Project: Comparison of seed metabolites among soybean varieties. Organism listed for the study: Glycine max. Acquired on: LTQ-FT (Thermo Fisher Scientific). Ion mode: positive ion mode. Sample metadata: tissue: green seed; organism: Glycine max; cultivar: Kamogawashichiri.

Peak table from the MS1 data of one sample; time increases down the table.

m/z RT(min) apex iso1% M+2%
938.531 43.37 1.3e3 50 -
954.714 43.37 1.2e3 - -
736.458 43.37 1.1e3 - -
710.484 43.37 1.1e3 - -
810.895 43.37 8.5e2 - -
685.481 43.41 8.2e3 - -
613.509 43.41 4.9e3 36 -
757.525 43.41 2.4e3 - -
306.742 43.41 1.9e3 - -
937.469 43.41 1.4e3 - -
584.393 43.41 1.2e3 - -
685.418 43.41 1.1e3 - -
584.418 43.45 6.6e3 - -
1118.691 43.45 6.3e3 - -
674.439 43.45 3.5e3 - -
1146.755 43.45 2.7e3 77 -
954.555 43.49 3.9e3 - -
540.612 43.49 2.8e3 - -
954.493 43.49 2.8e3 - -
613.432 43.49 2.7e3 - -
954.525 43.49 2.6e3 68 -
1120.756 43.49 2.2e3 - -
306.739 43.49 2.1e3 - -
937.529 43.49 1.9e3 - -
954.579 43.49 1.7e3 - -
1101.532 43.49 1.6e3 - -
614.448 43.49 1.4e3 - -
938.659 43.49 1.3e3 - -
1119.599 43.49 1.3e3 - -
938.628 43.49 1.1e3 - -
810.460 43.49 1.0e3 - -
376.028 43.53 4.0e3 - -
775.579 43.53 2.8e3 48 -
306.735 43.53 2.6e3 - -
954.656 43.53 2.3e3 52 -
775.514 43.53 2.2e3 57 30
775.454 43.53 2.0e3 - -
775.476 43.53 1.4e3 - -
1101.829 43.53 1.4e3 - -
304.641 43.53 1.2e3 - -
775.600 43.53 1.1e3 - -
654.529 43.53 1.0e3 - -
1120.833 43.53 9.9e2 - -
613.458 43.57 7.3e3 38 -
613.496 43.57 6.7e3 - -
1118.816 43.57 2.8e3 - -
1121.732 43.57 1.7e3 - -
595.471 43.57 1.7e3 - -
1102.581 43.57 1.3e3 - -
968.632 43.57 1.2e3 - -
477.294 43.57 1.2e3 - -
938.473 43.57 9.7e2 - -
235.168 43.57 8.4e2 - -
954.470 43.57 8.4e2 - -
378.056 43.57 8.3e2 - -
775.560 43.61 3.2e3 51 -
1101.749 43.61 2.7e3 86 -
1118.635 43.61 2.3e3 - -
376.048 43.61 1.8e3 - -
1494.624 43.61 1.8e3 - -
559.353 43.61 1.3e3 - -
685.436 43.61 1.3e3 - -
306.749 43.61 1.1e3 - -
685.468 43.61 1.0e3 - -
613.420 43.61 1.0e3 - -
786.602 43.65 4.7e3 - -
654.509 43.65 4.1e3 41 -
378.015 43.65 2.7e3 - -
955.558 43.65 2.5e3 - -
937.628 43.65 1.5e3 - -
614.435 43.65 1.5e3 - -
308.001 43.65 1.5e3 - -
937.653 43.65 1.4e3 - -
613.521 43.65 1.4e3 - -
957.624 43.65 1.3e3 - -
1133.745 43.69 7.7e3 - -
775.495 43.69 3.5e3 48 -
775.519 43.69 2.4e3 51 -
848.566 43.69 1.8e3 - -
380.022 43.69 1.5e3 - -
937.550 43.69 1.5e3 - -
757.558 43.73 1.7e3 - -
550.829 43.73 1.0e3 - -
955.582 43.73 8.9e2 - -
613.471 43.77 3.5e3 41 -
1119.780 43.77 2.2e3 - -
1101.577 43.77 2.1e3 - -
387.763 43.77 1.5e3 - -
559.342 43.77 1.2e3 - -
1102.828 43.77 1.1e3 - -
559.855 43.77 9.4e2 - -
387.758 43.81 1.1e3 - -
378.016 43.85 2.3e3 - -
338.333 43.85 1.4e3 - -
380.014 43.85 9.9e2 - -
716.523 43.89 1.3e3 - -
685.514 43.89 1.0e3 - -
1494.629 43.93 1.9e3 - -
1120.694 43.93 1.8e3 - -
338.325 43.93 1.1e3 - -
